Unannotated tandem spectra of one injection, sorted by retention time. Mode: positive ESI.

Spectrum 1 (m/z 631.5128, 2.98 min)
629.3199 <97>
628.8888 <95>
593.2332 <92>
580.8707 <100>
385.1256 <100>
225.1759 <87>
190.0427 <87>
181.0477 <87>
177.1161 <87>
130.0690 <100>

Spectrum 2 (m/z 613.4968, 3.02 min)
613.5002 <88>
611.8107 <100>
611.5203 <88>
610.3794 <100>
527.6835 <82>
475.6672 <83>
474.1494 <92>
410.2048 <80>
344.1236 <89>
331.1903 <85>

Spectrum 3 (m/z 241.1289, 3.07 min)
239.1898 <82>
225.1135 <85>
223.0967 <80>
207.1308 <78>
181.0483 <100>
164.9848 <80>
159.0804 <85>
157.0988 <98>
118.0332 <89>
105.0035 <89>

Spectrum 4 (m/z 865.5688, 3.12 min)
863.8317 <20>
835.1398 <23>
797.9806 <22>
607.1556 <20>
604.2125 <43>
603.2041 <100>
601.6049 <20>
549.9841 <20>
285.1287 <56>
282.1725 <21>

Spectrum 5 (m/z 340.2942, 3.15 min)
317.9860 <74>
303.1733 <73>
295.0785 <61>
293.0890 <84>
243.1514 <60>
235.1046 <67>
226.0429 <62>
221.1372 <100>
155.0952 <94>
133.0844 <93>

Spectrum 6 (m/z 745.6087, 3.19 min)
742.4527 <73>
741.4878 <100>
617.1479 <64>
556.2281 <63>
284.0538 <83>
263.0716 <74>
246.7617 <82>
207.0457 <67>
203.0592 <62>
190.0652 <69>

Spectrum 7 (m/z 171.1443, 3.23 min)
159.0679 <40>
156.1102 <34>
156.0356 <40>
153.0842 <29>
145.0956 <43>
141.0564 <49>
125.0952 <100>
123.0781 <44>
107.0855 <35>
98.1099 <55>

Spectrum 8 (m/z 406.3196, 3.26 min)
403.7386 <62>
396.2256 <52>
395.7266 <100>
395.2239 <52>
305.0373 <48>
254.1465 <53>
246.1461 <48>
232.1309 <57>
219.0463 <52>
206.0332 <47>

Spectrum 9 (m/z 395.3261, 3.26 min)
393.1916 <100>
392.7412 <75>
324.0513 <49>
297.1301 <79>
293.0962 <57>
232.1303 <68>
221.1483 <57>
199.1281 <59>
150.9227 <60>
148.1147 <51>

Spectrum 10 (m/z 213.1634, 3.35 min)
197.1144 <71>
195.1218 <100>
193.1255 <64>
180.9375 <62>
151.1033 <77>
150.0563 <55>
147.0464 <56>
130.8286 <60>
126.9675 <63>
125.9806 <67>

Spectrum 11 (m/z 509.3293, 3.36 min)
493.9427 <19>
491.1603 <18>
419.1934 <18>
376.1827 <19>
351.0430 <19>
343.0984 <22>
274.1636 <17>
181.0493 <100>
178.0980 <17>
177.1194 <18>

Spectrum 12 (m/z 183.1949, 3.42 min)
181.0473 <15>
164.9365 <12>
159.1234 <16>
158.0033 <9>
156.1377 <100>
155.8047 <19>
141.9598 <21>
123.0120 <12>
107.0095 <13>
99.0763 <16>

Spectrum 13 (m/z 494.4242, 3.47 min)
492.7904 <28>
491.7884 <30>
265.1614 <42>
252.1265 <26>
243.1434 <27>
234.1722 <34>
221.1351 <53>
177.1131 <100>
120.0765 <28>
102.1359 <28>

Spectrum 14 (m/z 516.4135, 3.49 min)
514.8052 <32>
514.3035 <80>
513.7982 <48>
510.9326 <21>
506.2848 <21>
505.7854 <34>
505.2925 <100>
474.7869 <21>
284.9803 <24>
166.0835 <20>

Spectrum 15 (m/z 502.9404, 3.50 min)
501.1266 <100>
494.2873 <83>
470.2104 <62>
373.1205 <66>
360.1466 <76>
307.1823 <66>
287.0029 <66>
284.0975 <66>
265.1577 <99>
192.9458 <61>

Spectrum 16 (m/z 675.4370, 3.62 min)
604.8263 <41>
590.1752 <34>
569.2188 <40>
313.0910 <100>
216.1256 <33>
209.0721 <31>
152.0421 <59>
151.0354 <80>
127.0549 <34>
120.0809 <42>

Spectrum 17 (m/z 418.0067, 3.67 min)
416.2545 <46>
254.1434 <41>
243.1496 <70>
221.1356 <100>
177.1130 <91>
168.1047 <39>
155.0973 <61>
133.0853 <91>
124.0803 <72>
102.0677 <33>

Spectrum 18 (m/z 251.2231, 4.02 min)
249.1495 <100>
235.1614 <82>
233.1546 <75>
233.0726 <53>
231.1323 <67>
171.0735 <63>
155.0241 <75>
151.1120 <82>
128.9807 <72>
111.0241 <77>

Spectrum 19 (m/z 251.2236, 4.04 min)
241.1340 <79>
234.0882 <79>
221.0370 <73>
212.9990 <73>
203.0488 <86>
194.2313 <98>
173.1174 <86>
143.0827 <71>
119.0523 <66>
84.9758 <100>

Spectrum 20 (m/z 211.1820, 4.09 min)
209.0790 <100>
183.0995 <58>
181.0802 <74>
175.1130 <49>
170.1817 <55>
155.1503 <80>
155.0884 <58>
149.0616 <54>
135.1188 <58>
108.0168 <54>

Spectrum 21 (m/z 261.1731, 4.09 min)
245.0964 <81>
240.1092 <98>
228.2368 <53>
228.1015 <65>
221.0400 <100>
183.1426 <69>
174.9998 <71>
168.1164 <56>
132.1046 <55>
105.0306 <71>

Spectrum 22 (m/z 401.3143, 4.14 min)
383.2400 <70>
383.2036 <100>
357.1333 <70>
319.6653 <68>
259.1947 <80>
257.1770 <68>
240.1123 <68>
227.1348 <82>
203.0715 <66>
151.0385 <66>

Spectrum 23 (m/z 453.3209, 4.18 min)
451.2648 <100>
451.1521 <31>
434.2064 <43>
378.3577 <28>
376.1468 <34>
360.1870 <43>
335.1816 <36>
278.0841 <28>
263.1382 <33>
245.1563 <32>

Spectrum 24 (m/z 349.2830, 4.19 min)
347.1728 <64>
343.0565 <64>
339.3366 <80>
287.1634 <61>
267.0554 <80>
236.1608 <75>
198.1453 <70>
194.0794 <100>
108.0420 <59>
106.0695 <66>

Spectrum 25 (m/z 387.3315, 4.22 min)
351.2172 <83>
337.1189 <56>
255.1140 <55>
245.1314 <85>
229.1283 <65>
218.0979 <54>
189.1050 <53>
153.1496 <59>
139.0776 <58>
119.0483 <100>

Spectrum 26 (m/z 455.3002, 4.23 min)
453.3282 <14>
453.2057 <100>
385.8817 <14>
316.1505 <13>
188.0968 <13>
185.0660 <12>
173.1287 <13>
133.0877 <14>
131.0825 <13>
124.0782 <13>

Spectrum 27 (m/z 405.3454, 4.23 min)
388.2404 <56>
387.2336 <100>
369.2350 <33>
338.0627 <26>
255.2606 <27>
245.1399 <62>
227.1309 <26>
217.1430 <87>
189.1052 <26>
155.0767 <28>

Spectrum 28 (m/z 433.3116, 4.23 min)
431.2780 <82>
431.1855 <100>
425.1382 <67>
413.2175 <85>
372.7050 <72>
276.1665 <86>
235.0890 <73>
198.0140 <72>
157.0531 <71>
138.9575 <71>

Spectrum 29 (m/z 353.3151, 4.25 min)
351.2117 <100>
336.1775 <25>
323.1239 <37>
315.1819 <24>
279.1410 <37>
223.0962 <29>
178.0704 <30>
135.0815 <26>
129.0559 <25>
111.0434 <29>

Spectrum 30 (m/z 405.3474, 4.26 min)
388.2408 <32>
387.2350 <100>
369.2219 <35>
307.0841 <8>
245.1394 <28>
227.1261 <22>
217.1449 <9>
171.0976 <8>
143.1049 <12>
107.0854 <14>

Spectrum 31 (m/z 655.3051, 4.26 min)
653.3821 <97>
653.3151 <82>
652.6370 <65>
622.1080 <71>
447.9337 <65>
367.0790 <68>
353.2271 <77>
243.1450 <100>
187.0748 <66>
181.0490 <92>

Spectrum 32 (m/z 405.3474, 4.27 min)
388.2403 <40>
387.2379 <100>
385.2803 <12>
369.2259 <30>
293.2142 <22>
245.1372 <20>
229.1417 <12>
227.1266 <23>
171.0998 <15>
125.0933 <16>

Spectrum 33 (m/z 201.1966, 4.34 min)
199.1777 <73>
155.1063 <100>
145.1234 <41>

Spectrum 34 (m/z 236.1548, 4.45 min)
217.1847 <33>
209.0466 <30>
207.0530 <32>
205.0791 <39>
191.0501 <32>
189.0447 <28>
179.0762 <39>
177.0847 <100>
145.1065 <47>
93.9573 <28>

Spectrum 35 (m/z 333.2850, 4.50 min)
324.1218 <81>
295.2282 <78>
280.1352 <100>
259.0191 <93>
249.0633 <78>
189.0802 <85>
182.0674 <85>
161.1137 <75>
121.0979 <98>
113.0950 <92>

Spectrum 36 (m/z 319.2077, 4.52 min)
317.1979 <78>
285.1064 <80>
242.0222 <96>
229.0858 <82>
225.1661 <100>
219.0950 <73>
205.1216 <95>
197.0793 <78>
167.0708 <85>
123.0371 <73>

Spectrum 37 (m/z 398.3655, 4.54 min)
380.2404 <81>
379.2534 <75>
361.1969 <86>
336.1723 <93>
296.2064 <100>
209.1165 <74>
199.1517 <98>
176.0518 <75>
111.0555 <95>
95.0888 <74>

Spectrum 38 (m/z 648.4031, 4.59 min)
645.3880 <89>
640.5709 <92>
637.9998 <75>
456.7736 <71>
324.2003 <71>
320.2815 <100>
309.1893 <70>
271.0929 <76>
243.1627 <72>
191.1021 <86>

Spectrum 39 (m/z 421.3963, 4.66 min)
419.2363 <100>
393.2173 <42>
372.1239 <45>
327.9159 <45>
285.0794 <45>
263.1346 <40>
254.0245 <50>
235.1066 <48>
222.0830 <41>
103.0559 <53>

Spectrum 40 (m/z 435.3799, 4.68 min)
433.6560 <75>
433.2491 <76>
433.2364 <100>
417.2604 <88>
416.2063 <61>
343.2156 <62>
277.1386 <75>
229.1398 <64>
227.1230 <62>
185.8784 <66>

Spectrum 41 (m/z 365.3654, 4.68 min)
326.0769 <22>
307.2684 <100>
262.2132 <68>
246.1508 <23>
243.0975 <24>
240.2312 <24>
199.0620 <23>
175.0316 <24>
167.0732 <23>
126.0532 <24>

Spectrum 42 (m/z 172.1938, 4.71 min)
170.1610 <45>
168.1525 <58>
161.1209 <61>
146.1122 <58>
144.0580 <65>
142.1204 <100>
130.9657 <70>
130.0065 <62>
128.1030 <62>
125.9834 <41>

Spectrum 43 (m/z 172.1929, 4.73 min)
153.9308 <44>
147.1170 <34>
142.1228 <50>
137.0936 <40>
133.0601 <31>
132.0012 <52>
131.9286 <24>
130.0087 <43>
128.1080 <100>
87.0818 <43>

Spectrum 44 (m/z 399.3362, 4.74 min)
383.3083 <80>
309.1715 <76>
267.1555 <80>
240.0939 <85>
227.1178 <75>
211.1299 <78>
198.9973 <100>
197.1153 <83>
191.7682 <93>
147.1146 <75>

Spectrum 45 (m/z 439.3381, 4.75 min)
437.2476 <100>
365.1889 <46>
313.1807 <46>
292.1483 <63>
254.1957 <50>
220.0591 <53>
217.1345 <65>
198.9778 <53>
189.1292 <46>
183.1051 <48>

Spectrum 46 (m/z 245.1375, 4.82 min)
243.0016 <100>
218.1153 <87>
216.1301 <68>
214.9265 <67>
202.0580 <71>
189.0610 <70>
145.9995 <71>
125.1341 <73>
111.0376 <84>
97.0747 <90>

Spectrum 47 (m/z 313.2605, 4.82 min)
311.1487 <55>
299.1665 <46>
280.2648 <81>
260.1316 <55>
253.1374 <52>
248.8842 <45>
223.0416 <49>
171.1049 <100>
130.9979 <48>
102.9488 <49>

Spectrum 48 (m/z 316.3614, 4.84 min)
314.1945 <28>
281.2628 <32>
280.2602 <100>
279.1947 <46>
274.2146 <26>
250.2554 <25>
248.9657 <24>
243.2093 <23>
209.0534 <23>
97.0707 <27>

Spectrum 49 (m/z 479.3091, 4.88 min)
477.2422 <89>
443.3030 <75>
419.2367 <77>
337.1878 <100>
267.1429 <82>
263.1928 <98>
221.1765 <84>
197.1575 <89>
197.1240 <77>
98.0299 <90>

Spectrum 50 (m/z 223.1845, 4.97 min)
198.0471 <100>
185.1007 <100>
182.9599 <55>
161.0960 <29>
149.0209 <87>
141.9594 <55>

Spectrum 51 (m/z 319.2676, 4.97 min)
300.2839 <65>
299.2761 <59>
299.2181 <55>
282.2775 <79>
281.2585 <100>
265.2274 <44>
264.2302 <47>
246.0262 <44>
212.0682 <43>
197.1743 <43>

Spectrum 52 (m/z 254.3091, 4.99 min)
237.2412 <66>
225.2362 <66>
224.2378 <79>
217.1610 <75>
213.0516 <75>
203.1001 <59>
183.1671 <61>
161.0959 <82>
151.1096 <72>
119.0307 <100>

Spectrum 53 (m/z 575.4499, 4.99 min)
573.3165 <100>
513.2818 <92>
475.2841 <82>
437.1817 <77>
414.2195 <74>
387.2044 <97>
356.0403 <86>
268.1586 <82>
243.1690 <79>
132.0773 <82>

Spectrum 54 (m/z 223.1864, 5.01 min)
221.1232 <63>
207.1015 <78>
203.0236 <86>
178.0698 <86>
177.0595 <85>
163.0441 <75>
157.0850 <100>
149.0205 <71>
128.9469 <53>
125.1541 <59>

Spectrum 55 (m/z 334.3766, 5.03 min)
332.2077 <31>
326.1457 <33>
317.2976 <62>
316.2804 <100>
316.2030 <34>
263.2414 <32>
251.2414 <28>
248.7996 <31>
228.1051 <36>
115.8972 <31>

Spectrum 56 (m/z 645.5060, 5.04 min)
642.3967 <79>
629.3394 <100>
603.3637 <77>
504.2915 <73>
479.2278 <77>
328.1974 <71>
304.0639 <81>
227.1306 <71>
129.1053 <87>
105.0737 <92>

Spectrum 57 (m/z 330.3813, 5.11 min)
312.2890 <41>
295.2776 <100>
294.2794 <67>
294.0905 <34>
267.0486 <23>
228.2522 <26>
181.1582 <28>
139.1073 <27>
137.1357 <26>
123.1187 <27>

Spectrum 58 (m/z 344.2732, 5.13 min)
342.2968 <52>
326.2204 <36>
308.3009 <39>
280.2612 <60>
279.2793 <43>
240.2284 <98>
229.1758 <35>
222.1984 <40>
162.0181 <100>
157.0831 <40>

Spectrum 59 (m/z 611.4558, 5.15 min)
609.3244 <100>
608.3638 <84>
580.7701 <100>
563.9880 <91>
539.1630 <99>
265.1202 <76>
199.0985 <73>
146.0546 <78>
143.0139 <76>
135.0093 <75>

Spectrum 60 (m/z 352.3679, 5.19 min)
333.1921 <63>
313.2866 <59>
306.1980 <100>
285.1635 <70>
283.0470 <74>
281.7161 <63>
241.0758 <77>
228.1071 <83>
224.0923 <67>
182.9545 <80>

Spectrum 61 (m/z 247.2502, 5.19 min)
245.1124 <34>
229.1793 <49>
228.1711 <34>
225.1243 <36>
210.1050 <37>
156.1437 <36>
155.1430 <100>
135.1112 <33>
103.0740 <33>
99.8529 <33>

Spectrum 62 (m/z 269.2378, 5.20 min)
267.1541 <100>
254.1414 <67>
232.1041 <59>
231.1259 <58>
221.0369 <54>
214.1855 <49>
213.1267 <49>
193.1954 <48>
167.1064 <58>
155.0660 <51>

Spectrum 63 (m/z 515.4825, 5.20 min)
512.3029 <25>
477.1288 <24>
442.3304 <23>
432.2020 <25>
317.0766 <23>
292.1751 <33>
269.1715 <100>
249.0657 <23>
245.1399 <22>
227.0537 <27>

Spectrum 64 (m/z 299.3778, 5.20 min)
283.2787 <45>
282.2758 <100>
281.2623 <27>
280.2627 <71>
262.2116 <21>
252.2067 <22>
236.1630 <20>
178.9229 <20>
161.9048 <21>
113.0989 <19>

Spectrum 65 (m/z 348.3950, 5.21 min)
346.2066 <33>
330.2971 <100>
320.1385 <37>
312.2863 <31>
292.1444 <28>
280.1078 <37>
236.2059 <30>
194.0982 <31>
193.1180 <30>
155.1032 <30>

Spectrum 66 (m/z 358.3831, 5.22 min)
356.2133 <100>
314.2553 <47>
305.1432 <44>
303.7578 <55>
279.1495 <42>
223.0891 <48>
192.1375 <48>
130.9999 <42>
115.0842 <43>
106.0712 <58>

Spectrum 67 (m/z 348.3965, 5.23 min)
346.3030 <58>
346.1660 <57>
331.2932 <68>
331.2282 <68>
314.7423 <100>
305.0876 <71>
204.1732 <57>
182.1072 <72>
148.0695 <86>
127.1116 <75>

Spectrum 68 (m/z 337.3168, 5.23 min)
335.2152 <100>
310.0188 <38>
293.1654 <45>
279.1595 <43>
279.0730 <38>
277.0588 <37>
275.2697 <35>
201.1477 <43>
137.1191 <37>
98.9816 <35>

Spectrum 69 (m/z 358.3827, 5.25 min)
349.6592 <78>
340.1539 <83>
337.1364 <93>
328.1284 <88>
299.2075 <77>
267.2729 <78>
241.2085 <72>
180.0535 <83>
175.1158 <100>
112.0350 <75>

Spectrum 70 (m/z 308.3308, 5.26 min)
291.1927 <73>
281.0916 <67>
275.2039 <73>
249.1038 <63>
247.1822 <63>
245.1963 <70>
175.1132 <63>
123.9370 <100>
111.0472 <71>
93.0680 <61>

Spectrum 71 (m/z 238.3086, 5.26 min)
236.1664 <79>
208.1278 <100>
198.1169 <89>
195.1006 <82>
191.0112 <85>
178.9790 <72>
146.9965 <71>
139.0133 <87>
107.0512 <77>
95.0869 <72>

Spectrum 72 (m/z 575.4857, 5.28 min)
573.3416 <68>
471.1883 <50>
415.2277 <72>
399.2458 <49>
375.2279 <66>
342.1348 <55>
293.2103 <52>
249.0251 <62>
245.1351 <66>
227.1256 <100>

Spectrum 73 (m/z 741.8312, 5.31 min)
697.7601 <43>
437.1939 <62>
405.2407 <46>
394.3195 <62>
393.3081 <100>
374.2303 <45>
372.3306 <55>
371.3262 <100>
268.2606 <86>
148.8237 <51>

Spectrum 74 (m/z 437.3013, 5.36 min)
435.2741 <100>
412.3060 <48>
399.1150 <56>
377.1929 <60>
376.2273 <41>
212.1173 <42>
202.8960 <44>
137.0634 <48>
114.9478 <40>
107.0512 <52>

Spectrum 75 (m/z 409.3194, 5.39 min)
407.2393 <100>
394.2991 <46>
393.2605 <43>
364.7099 <52>
349.1905 <44>
302.0783 <46>
287.2101 <41>
261.2012 <40>
227.1290 <45>
208.1336 <43>

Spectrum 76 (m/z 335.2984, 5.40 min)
333.2029 <100>
333.1664 <47>
327.0370 <36>
304.1397 <45>
295.1868 <38>
257.1517 <42>
195.0950 <45>
191.1240 <46>
133.8510 <42>
95.0831 <45>

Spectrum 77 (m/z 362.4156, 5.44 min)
345.3411 <94>
345.2783 <95>
344.3211 <73>
342.2969 <73>
326.3176 <64>
317.6620 <64>
305.1330 <75>
211.0957 <81>
140.8919 <63>
114.8645 <100>

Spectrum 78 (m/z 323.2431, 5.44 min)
321.2377 <61>
307.1560 <100>
295.1765 <61>
223.0729 <56>
219.0770 <63>
212.0882 <72>
185.0950 <66>
151.0721 <61>
145.0630 <57>
115.0565 <69>

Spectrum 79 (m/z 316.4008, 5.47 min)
313.3251 <28>
301.2191 <100>
298.2101 <26>
259.1341 <28>
241.0911 <29>
240.8254 <33>
234.7618 <35>
223.9879 <39>
176.0308 <26>
165.0831 <26>

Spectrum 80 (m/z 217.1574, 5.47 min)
199.1322 <61>
187.0577 <62>
175.9939 <72>
167.0938 <83>
164.9834 <59>
135.0995 <89>
131.0000 <61>
129.0554 <95>
110.0137 <69>
109.0473 <100>

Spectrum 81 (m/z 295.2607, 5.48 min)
293.2425 <94>
293.2118 <51>
277.2126 <58>
277.1748 <41>
261.0466 <35>
224.1694 <36>
173.0834 <41>
163.1455 <36>
160.1306 <100>
142.1204 <38>

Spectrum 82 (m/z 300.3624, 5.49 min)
283.2822 <47>
282.2757 <100>
274.2373 <22>
267.1328 <24>
257.2377 <21>
243.0919 <24>
234.0943 <23>
211.2022 <22>
161.1311 <23>
115.9590 <21>

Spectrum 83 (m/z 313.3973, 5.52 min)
311.1581 <65>
308.2863 <83>
297.2307 <71>
280.2640 <78>
275.2065 <68>
271.1577 <65>
267.2039 <62>
219.1708 <71>
152.1162 <70>
148.8403 <100>

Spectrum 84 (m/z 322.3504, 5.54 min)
320.2915 <68>
319.9497 <70>
315.1836 <68>
307.2113 <100>
261.1010 <65>
197.0285 <87>
184.1241 <65>
181.1175 <72>
160.1346 <93>
137.1004 <83>

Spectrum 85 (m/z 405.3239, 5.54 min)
403.6951 <49>
403.2381 <100>
376.2072 <47>
362.1333 <53>
356.1784 <51>
310.1447 <47>
258.1415 <58>
243.1374 <53>
211.1094 <56>
135.0022 <48>

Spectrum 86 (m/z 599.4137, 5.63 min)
597.3538 <60>
337.2738 <100>
312.1448 <36>
311.1822 <33>
311.1250 <40>
292.0757 <35>
265.1613 <33>
189.1284 <32>
165.1004 <46>
142.9374 <34>

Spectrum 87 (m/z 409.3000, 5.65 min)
386.6760 <63>
365.1564 <62>
347.2539 <62>
321.2134 <63>
305.2148 <76>
303.1463 <85>
149.1313 <100>
138.0194 <59>
126.0297 <59>
103.0592 <63>

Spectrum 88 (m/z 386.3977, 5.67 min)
370.2785 <51>
369.2740 <100>
368.7812 <16>
341.1298 <18>
327.0887 <18>
324.1262 <16>
323.1156 <19>
159.0765 <32>
147.0823 <16>
139.1860 <16>

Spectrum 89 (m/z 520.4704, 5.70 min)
517.2960 <30>
487.2771 <24>
364.1906 <27>
357.1198 <23>
338.2090 <24>
337.2788 <31>
209.0029 <26>
184.0733 <100>
153.0644 <25>
149.0946 <25>

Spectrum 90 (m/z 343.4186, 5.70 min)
341.2274 <20>
335.1637 <22>
331.8167 <20>
326.3030 <34>
283.2818 <36>
282.7669 <19>
282.2777 <100>
255.2260 <28>
243.1050 <19>
219.1933 <27>

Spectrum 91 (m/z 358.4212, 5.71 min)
356.2854 <22>
323.3156 <33>
322.3587 <37>
322.3062 <100>
293.1027 <18>
271.9171 <18>
264.2345 <18>
254.1399 <24>
247.0208 <19>
169.0636 <19>

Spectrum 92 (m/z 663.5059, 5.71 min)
660.6304 <82>
646.4016 <80>
644.3996 <85>
560.6335 <84>
546.5684 <95>
435.2249 <100>
360.2139 <80>
315.2242 <90>
305.1761 <79>
204.1037 <93>

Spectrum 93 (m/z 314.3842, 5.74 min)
297.2967 <32>
296.2928 <100>
266.2836 <16>
215.0413 <5>
198.2247 <5>
141.1059 <6>
133.1051 <5>
127.1063 <5>
109.0992 <5>
109.0049 <5>

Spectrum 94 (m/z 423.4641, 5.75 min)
421.3366 <8>
407.2190 <7>
321.2955 <48>
320.2931 <100>
320.2434 <6>
289.0083 <7>
279.1078 <7>
271.1137 <6>
240.1292 <9>
197.1530 <6>

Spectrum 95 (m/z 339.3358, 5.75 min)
337.1960 <100>
319.2399 <52>
319.1688 <49>
305.1088 <54>
279.1909 <95>
275.1986 <55>
251.1665 <49>
217.0889 <56>
169.0222 <55>
150.8761 <41>

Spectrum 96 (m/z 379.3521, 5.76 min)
377.2281 <100>
360.2100 <59>
359.1684 <100>
339.1868 <62>
338.6556 <67>
323.8861 <63>
310.8197 <56>
306.2093 <70>
300.1836 <53>
189.1743 <67>

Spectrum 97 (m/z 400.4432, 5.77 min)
367.1860 <40>
358.0573 <40>
357.1993 <45>
357.1730 <49>
282.2435 <58>
281.2431 <100>
276.1209 <47>
270.1975 <43>
239.1347 <50>
226.0583 <64>

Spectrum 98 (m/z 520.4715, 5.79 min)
517.3671 <28>
502.3207 <32>
495.7798 <27>
418.2283 <28>
415.8875 <28>
254.0072 <31>
184.0707 <100>
129.0728 <26>
124.9997 <44>
104.1083 <50>

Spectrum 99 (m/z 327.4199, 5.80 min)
325.2097 <35>
311.3136 <100>
288.9514 <38>
285.2796 <60>
255.1217 <41>
247.0933 <34>
230.0734 <37>
217.1949 <34>
171.0960 <37>
115.0368 <40>

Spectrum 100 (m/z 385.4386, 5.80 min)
383.2729 <100>
334.7055 <55>
333.3925 <66>
331.1834 <62>
323.2032 <63>
317.1463 <51>
304.1590 <53>
281.1468 <63>
266.1535 <58>
207.1060 <57>

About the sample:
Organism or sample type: Homo sapiens
MS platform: maXis
Run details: extract: ethanol-water (1:1); material: skin swab; method: electrospray ionization (positive), C18 reverse phase, maXis Impact; clinical group: healthy
Project: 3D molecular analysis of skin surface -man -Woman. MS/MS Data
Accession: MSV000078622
